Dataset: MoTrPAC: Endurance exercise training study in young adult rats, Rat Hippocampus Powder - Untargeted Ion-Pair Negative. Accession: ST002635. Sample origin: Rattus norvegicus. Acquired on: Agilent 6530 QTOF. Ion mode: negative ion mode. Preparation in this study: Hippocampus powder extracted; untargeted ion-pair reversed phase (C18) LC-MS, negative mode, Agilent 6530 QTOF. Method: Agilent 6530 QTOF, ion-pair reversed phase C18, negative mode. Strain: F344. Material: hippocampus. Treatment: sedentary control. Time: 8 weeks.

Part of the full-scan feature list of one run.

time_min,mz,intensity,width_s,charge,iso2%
9.81,815.360,2.1e3,6,1,-
9.81,507.142,1.5e3,7,-,-
9.82,1107.140,4.1e3,6,1,22
9.82,1009.472,3.6e3,7,1,-
9.82,806.048,2.8e3,4,-,-
9.82,1068.118,1.4e3,4,-,-
9.82,1129.124,1.4e3,7,-,-
9.82,771.079,1.3e3,6,-,-
9.84,696.141,2.9e3,13,1,-
9.84,1146.045,2.2e3,4,1,-
9.84,1104.046,2.1e3,4,1,-
9.84,1053.500,2.0e3,5,1,-
9.84,1102.082,1.0e3,5,-,-
9.84,266.957,9.2e2,8,-,-
9.86,971.527,4.5e3,20,1,19
9.86,1048.076,3.7e3,5,-,-
9.86,1169.093,2.4e3,7,1,21
9.86,782.015,1.9e3,9,-,-
9.86,798.935,1.9e3,5,-,-
9.86,1135.105,1.8e3,9,1,-
9.86,1042.054,1.1e3,5,1,-
9.86,820.917,1.1e3,5,-,-
9.86,1062.026,1.1e3,5,-,-
9.86,1189.115,9.4e2,5,-,-
9.87,523.991,3.4e3,9,1,-
9.87,885.968,3.2e3,5,-,-
9.87,722.948,2.1e3,7,-,-
9.87,641.205,1.9e3,9,1,-
9.87,545.971,1.8e3,5,-,-
9.87,436.955,1.6e3,6,-,-
9.87,907.952,1.3e3,9,-,-
9.87,1010.133,1.2e3,7,3,-
9.87,863.983,1.2e3,6,-,-
9.89,523.989,4.1e3,9,1,-
9.89,1062.943,2.9e3,7,1,-
9.89,1018.979,2.6e3,6,-,-
9.89,685.005,2.3e3,6,-,-
9.89,720.010,2.2e3,8,-,-
9.89,973.000,1.7e3,8,-,-
9.89,905.964,1.3e3,6,-,-
9.89,1147.039,1.2e3,5,-,-
9.89,1046.984,1.2e3,8,-,-
9.89,951.017,1.0e3,6,-,-
9.89,594.061,1.0e3,15,-,-
9.89,1169.021,9.5e2,8,-,-
9.91,809.982,4.7e3,9,1,-
9.91,772.038,4.5e3,7,-,-
9.91,448.004,4.1e3,9,-,-
9.91,912.075,3.9e3,7,-,-
9.91,807.045,2.4e3,8,-,-
9.91,345.009,2.1e3,6,-,-
9.91,826.040,1.5e3,8,-,-
9.91,773.080,1.4e3,11,-,-
9.92,1134.014,1.8e3,7,-,-
9.92,1143.973,1.5e3,6,-,-
9.92,1112.035,1.4e3,8,-,-
9.92,934.055,1.3e3,9,-,-
9.92,803.971,1.2e3,7,-,-
9.92,1034.123,1.0e3,7,-,-
9.92,999.234,9.7e2,8,-,-
9.94,708.996,2.9e3,7,-,-
9.94,868.070,2.3e3,8,-,-
9.94,1158.005,2.2e3,6,1,-
9.94,869.049,2.2e3,11,-,-
9.94,1136.024,1.7e3,9,-,-
9.94,441.040,1.4e3,11,-,-
9.94,1070.971,1.2e3,8,-,-
9.94,368.999,1.2e3,7,-,-
9.94,1126.406,1.1e3,8,1,-
9.94,831.964,1.1e3,9,-,-
9.94,1172.017,1.0e3,8,-,-
9.96,693.001,3.9e3,5,1,-
9.96,1109.985,3.9e3,5,-,-
9.96,897.014,3.8e3,11,1,-
9.96,1088.002,3.0e3,5,1,-
9.96,1142.009,2.3e3,5,1,-
9.96,682.956,1.9e3,5,-,-
9.96,1021.088,1.6e3,10,-,-
9.96,1171.960,1.5e3,9,-,-
9.96,530.007,1.5e3,14,-,-
9.96,1121.033,1.5e3,6,-,-
9.96,730.978,1.3e3,5,-,-
9.96,770.991,1.2e3,6,-,-
9.96,1121.158,1.1e3,8,-,-
9.97,1175.036,3.4e3,6,1,-
9.97,818.011,1.7e3,8,-,-
9.97,891.009,1.4e3,6,-,-
9.97,670.961,1.0e3,8,-,-
9.97,918.997,9.8e2,13,1,-
9.97,1131.973,9.7e2,6,-,-
9.97,1163.992,9.1e2,4,-,-
9.99,1197.018,3.1e3,5,-,-
9.99,802.014,1.9e3,7,1,-
9.99,714.982,1.2e3,6,-,-
10.01,513.006,1.2e3,6,-,-
10.01,980.929,9.5e2,8,-,-
10.02,662.011,2.7e3,5,1,-
10.02,583.102,2.3e3,7,1,-
10.02,405.029,1.5e3,5,-,-
10.02,673.966,1.1e3,10,-,-
10.02,791.971,1.1e3,7,-,-
10.04,1170.434,1.4e3,7,1,-
10.04,674.083,1.0e3,8,-,-
10.04,609.127,9.2e2,9,-,-
10.07,1033.989,4.9e3,3,-,-
10.07,720.143,2.2e3,11,1,-
10.07,662.155,2.1e3,7,1,-
10.07,532.982,1.3e3,17,-,-
10.07,1062.019,1.2e3,6,-,-
10.09,1051.946,1.2e3,8,-,-
10.09,938.194,1.1e3,9,-,-
10.11,916.212,2.0e3,7,1,-
10.11,442.016,1.1e3,12,-,-
10.14,999.558,2.0e3,9,1,22
10.16,956.495,1.1e3,6,-,-
10.16,1035.534,1.1e3,10,1,64
10.17,953.513,9.1e2,8,-,-
10.19,766.108,1.8e3,5,-,-
10.19,426.112,1.0e3,6,-,-
10.21,678.985,3.9e3,6,-,-
10.21,338.988,1.8e3,9,-,-
10.21,722.949,1.4e3,6,-,-
10.22,1043.584,2.7e3,14,-,-
10.22,404.131,2.5e3,5,-,-
10.22,700.967,2.2e3,7,-,-
10.22,744.129,1.3e3,7,-,-
10.22,130.944,9.3e2,12,-,-
10.24,740.188,3.4e3,8,1,-
10.24,726.171,1.2e3,8,-,-
10.24,988.519,1.1e3,7,1,-
10.26,217.065,3.4e3,4,-,-
10.26,435.138,2.2e3,5,-,-
10.26,762.082,1.9e3,5,-,-
10.26,784.066,1.7e3,5,-,-
10.26,762.170,1.2e3,7,-,-
10.26,457.120,1.1e3,4,-,-
10.26,734.159,1.1e3,15,-,-
10.27,1044.586,1.3e3,14,-,-
10.27,466.051,1.2e3,7,-,-
10.29,871.097,1.4e3,5,-,-
10.29,849.118,1.2e3,6,-,-
10.31,444.070,2.4e3,8,1,-
10.31,1087.610,2.3e3,9,1,-
10.31,909.379,2.3e3,7,1,26
10.31,1079.561,1.2e3,16,-,-
10.31,867.163,1.2e3,5,-,-
10.32,1123.588,1.6e3,7,1,50
10.34,1167.611,9.9e2,7,1,-
10.36,748.159,2.2e3,5,-,-
10.36,572.220,1.5e3,6,-,-
10.36,770.141,1.1e3,7,-,-
10.36,802.063,1.0e3,5,-,-
10.36,890.290,9.4e2,5,-,-
10.37,717.084,1.5e3,5,-,-
10.37,774.074,1.2e3,9,-,-
10.39,695.102,4.1e3,6,1,-
10.39,593.158,3.6e3,5,1,-
10.39,752.095,3.1e3,7,1,-
10.39,730.112,2.8e3,7,1,-
10.39,848.054,2.3e3,6,1,-
10.39,963.194,2.1e3,5,1,-
10.39,665.063,2.0e3,7,1,-
10.39,637.122,2.0e3,5,-,-
10.39,410.043,1.8e3,6,-,-
10.39,1043.155,1.7e3,6,1,-
10.39,1013.115,1.0e3,5,-,-
10.39,1037.140,9.4e2,6,-,-
10.41,993.177,4.6e3,6,1,16
10.41,941.211,3.4e3,5,1,-
10.41,146.046,3.4e3,5,-,-
10.41,650.145,3.2e3,7,-,-
10.41,749.114,3.2e3,6,-,-
10.41,289.068,3.1e3,5,-,-
10.41,1075.184,3.0e3,6,1,-
10.41,949.212,3.0e3,5,1,-
10.41,727.131,2.9e3,6,1,-
10.41,388.062,2.8e3,5,-,-
10.41,1056.185,2.8e3,6,1,-
10.41,347.048,2.7e3,6,-,-
10.41,667.105,2.6e3,6,1,-
10.41,832.062,2.6e3,7,1,-
10.41,96.009,2.4e3,4,-,-
10.41,403.009,2.0e3,8,-,-
10.41,1015.161,1.9e3,6,1,-
10.41,991.136,1.7e3,6,1,-
10.41,1097.167,1.6e3,6,1,-
10.41,1174.126,1.6e3,7,-,-
10.41,1094.156,1.3e3,5,-,-
10.41,1100.148,1.3e3,5,1,-
10.41,862.368,1.3e3,6,1,-
10.41,998.200,1.2e3,9,-,-
10.41,840.390,1.2e3,5,-,-
10.41,768.086,1.1e3,4,-,-
10.41,429.052,1.0e3,6,-,-
10.41,643.079,1.0e3,8,-,-
10.41,95.253,9.8e2,6,-,-
10.41,1180.118,9.8e2,6,1,-
10.41,1146.396,9.7e2,5,1,-
10.41,70.161,9.5e2,7,-,-
10.41,95.350,9.3e2,6,-,-
10.42,1078.167,4.5e3,6,1,16
10.42,933.246,2.7e3,5,-,-
10.42,1158.130,2.2e3,5,-,-
10.42,68.244,2.0e3,6,-,-
10.42,128.036,1.9e3,6,-,-
10.42,976.217,1.9e3,6,-,-
10.42,68.078,1.9e3,6,-,-
10.42,806.370,1.5e3,4,1,-
10.42,1188.441,1.5e3,6,1,-
10.42,68.327,1.5e3,6,-,-
10.42,1166.458,1.2e3,6,1,-
10.42,182.046,9.3e2,5,-,-
10.44,68.161,2.0e3,7,-,-
10.44,68.410,1.3e3,8,-,-
10.44,69.994,1.1e3,6,-,-
10.44,937.217,1.1e3,7,-,-
10.46,916.494,2.0e3,7,1,-
10.46,1131.636,1.9e3,18,-,-
10.46,913.521,1.8e3,7,1,25
10.47,1136.192,3.2e3,4,1,16
10.49,997.542,3.1e3,8,1,-
10.49,687.106,2.6e3,6,1,-
10.49,1000.522,1.6e3,7,1,-
10.49,833.107,9.5e2,5,-,-
10.50,810.121,4.9e3,5,1,-
10.50,693.190,3.0e3,5,1,13
10.50,671.207,1.8e3,5,1,-
10.50,854.086,1.7e3,6,-,-
10.50,1000.516,1.4e3,14,1,-
10.50,796.854,1.2e3,6,2,-
10.52,695.284,2.6e3,6,1,-
10.52,818.868,1.7e3,6,2,-
10.52,653.233,1.1e3,7,-,-
10.54,852.173,4.3e3,6,1,21
10.54,969.105,3.5e3,5,1,14
10.54,445.060,3.3e3,7,1,-
10.54,1175.664,2.5e3,10,1,-
10.54,830.190,1.8e3,6,1,-
10.54,798.235,1.7e3,6,-,-
10.54,877.265,1.3e3,5,1,-
10.54,1132.639,1.0e3,16,1,-
10.55,427.138,4.5e3,6,-,-
10.55,795.261,3.2e3,6,1,23
10.55,569.028,2.4e3,6,-,-
10.55,1081.384,1.8e3,5,-,-
10.55,840.881,1.7e3,7,2,-
10.55,654.006,1.5e3,5,-,-
10.55,1013.062,1.5e3,5,-,-
10.55,960.525,1.5e3,6,1,-
10.55,591.143,1.4e3,7,1,-
10.55,874.153,1.2e3,6,-,-
10.55,512.116,1.2e3,5,-,-
10.55,862.895,1.1e3,5,2,-
10.55,506.027,9.3e2,7,-,-
10.55,797.853,9.3e2,6,-,-
10.57,430.112,3.6e3,7,1,-
10.57,61.989,3.1e3,7,-,-
10.57,509.141,2.5e3,8,1,-
10.57,957.548,1.5e3,5,1,-
10.59,1044.547,2.3e3,6,1,-
10.59,1041.569,1.6e3,7,1,-
10.59,410.145,1.1e3,5,-,-
10.62,622.992,2.5e3,6,1,-
10.62,955.972,1.9e3,30,-,-
10.62,685.986,1.2e3,4,-,-
10.62,1057.563,1.2e3,8,-,-
10.64,601.009,4.8e3,6,1,-
10.64,521.983,2.3e3,11,1,-
10.64,707.969,1.4e3,6,-,-
10.64,793.100,1.0e3,8,-,-
10.65,708.123,4.6e3,6,1,14
10.65,771.118,1.4e3,8,-,-
10.65,645.011,1.0e3,7,-,-
10.67,1001.576,1.0e3,7,-,-
10.67,1088.572,9.4e2,7,-,-
10.69,1085.594,1.7e3,6,1,-
10.69,1101.590,9.8e2,13,-,-
10.70,891.110,1.7e3,5,1,-
10.70,828.115,1.5e3,6,1,-
10.70,771.070,1.3e3,6,-,-
10.70,869.128,1.2e3,5,-,-
10.70,533.175,1.2e3,7,1,-
10.70,1123.541,9.1e2,13,1,-
10.72,1035.174,1.4e3,7,1,-
10.72,463.116,1.0e3,7,-,-
10.74,1013.193,2.7e3,7,1,25
10.74,1041.041,9.5e2,36,-,-
10.75,621.039,1.9e3,10,1,-
10.77,1096.579,1.3e3,6,1,-
10.79,1127.200,1.2e3,5,-,-
10.79,813.901,1.1e3,5,-,-
10.80,638.030,3.5e3,7,1,-
10.80,342.043,1.6e3,5,-,-
10.80,729.059,9.3e2,6,-,-
10.82,707.078,2.8e3,6,1,-
10.82,1028.147,2.7e3,5,-,-
10.82,1050.128,1.7e3,3,-,-
10.82,432.128,1.5e3,8,-,-
10.84,1192.089,2.5e3,5,1,-
10.84,302.052,2.0e3,7,-,-
10.84,755.075,2.0e3,7,1,-
10.84,827.058,1.5e3,6,-,-
10.84,1170.101,1.3e3,5,-,-
10.85,871.021,4.5e3,7,1,-
10.85,893.005,2.5e3,8,1,-
10.85,603.956,1.6e3,5,-,-
10.85,882.977,9.9e2,5,-,-
10.87,612.946,1.9e3,8,-,-
10.87,587.977,1.1e3,7,-,-
10.87,1065.894,9.4e2,7,-,-
10.89,549.950,1.7e3,8,-,-
10.89,1078.927,1.4e3,7,1,-
10.89,744.084,1.3e3,8,-,-
10.89,739.200,1.3e3,6,-,-
10.89,558.897,9.4e2,11,-,-
10.89,621.925,9.1e2,8,-,-
10.90,1056.946,2.9e3,6,1,-
10.90,719.907,1.0e3,8,-,-
10.92,634.930,1.1e3,10,-,-
10.95,674.028,1.9e3,7,-,-
10.95,768.181,1.2e3,7,1,-
11.00,1040.039,2.0e3,18,-,-
11.02,939.998,1.1e3,12,-,-
11.05,663.047,9.4e2,8,-,-
11.19,194.988,2.3e3,7,-,-
11.20,178.978,2.9e3,10,-,-
11.20,115.921,1.8e3,12,-,-
11.20,84.991,1.7e3,9,-,-
11.20,459.192,1.5e3,6,-,-
11.22,443.182,1.8e3,5,-,-
11.24,1146.068,2.7e3,8,1,26
11.24,241.011,1.5e3,9,-,-
11.25,112.986,1.5e3,11,-,-
11.25,130.993,1.5e3,8,-,-
11.25,1129.095,9.5e2,5,-,-
11.27,1159.103,4.2e3,7,1,16
11.27,226.995,1.8e3,15,-,-
11.29,838.126,1.7e3,7,1,-
11.30,377.189,1.3e3,9,-,-
11.35,908.047,1.7e3,7,-,-
11.35,100.934,1.4e3,11,-,-
11.35,1106.276,1.3e3,6,1,-
11.37,886.061,2.0e3,6,1,-
11.37,999.318,1.8e3,9,-,-
11.37,892.071,1.7e3,8,1,-
11.37,1084.292,9.7e2,6,1,-
11.37,1015.005,9.5e2,8,1,-
11.39,1149.978,4.6e3,7,1,17
11.39,982.021,2.1e3,12,-,-
11.39,930.029,1.1e3,10,-,-
11.44,132.924,2.8e3,19,-,-
11.45,915.076,4.4e3,7,1,-
11.47,937.058,4.9e3,7,1,14
11.47,1022.037,2.7e3,7,1,-
11.47,1107.013,2.1e3,7,1,21
11.47,1191.991,1.9e3,7,1,27
11.49,116.928,1.1e3,19,-,-
11.50,1055.348,1.5e3,5,1,-
11.52,402.297,2.4e3,9,-,-
11.52,910.148,1.3e3,9,1,-
11.52,913.915,1.1e3,5,-,-
11.54,372.214,2.1e3,12,-,-
11.54,399.323,1.7e3,9,1,-
11.55,612.250,1.5e3,8,1,-
11.57,366.264,3.2e3,8,1,-
11.64,259.001,1.2e3,19,-,-
11.65,212.979,4.0e3,7,-,-
11.65,477.184,2.0e3,7,1,-
11.69,168.990,1.8e3,7,-,-
11.82,357.313,9.7e2,9,-,-
11.85,1081.718,1.7e3,25,-,-
11.89,244.986,2.4e3,12,-,-
11.90,485.333,1.4e3,7,-,-
11.90,161.914,1.0e3,26,-,-
11.92,339.302,3.1e3,10,1,-
11.92,180.989,1.3e3,7,-,-
12.00,996.742,1.5e3,34,-,-
12.00,571.853,1.3e3,25,-,-
12.04,808.597,9.2e2,21,-,-
12.08,826.786,1.6e3,24,-,-
12.10,316.921,1.7e3,47,-,-
12.10,741.808,1.7e3,27,-,-
12.10,357.311,1.2e3,7,-,-
12.12,432.271,2.4e3,9,-,-
12.12,656.831,1.8e3,7,-,-
12.12,486.876,1.4e3,12,-,-
12.13,1141.341,3.2e3,7,1,41
12.13,1166.695,1.2e3,31,-,-
12.13,1163.322,1.2e3,7,1,73
12.15,401.899,1.5e3,18,-,-
12.15,836.150,1.2e3,9,-,-
12.17,911.763,1.6e3,25,-,-
12.22,469.030,1.3e3,17,-,-
12.22,551.034,9.4e2,15,-,-
12.22,636.007,9.1e2,14,-,-
12.23,507.975,9.7e2,19,-,-
12.25,463.012,2.1e3,15,-,-
12.25,627.019,1.3e3,21,-,-
12.25,629.992,1.1e3,12,-,-
12.27,545.017,2.1e3,13,-,-
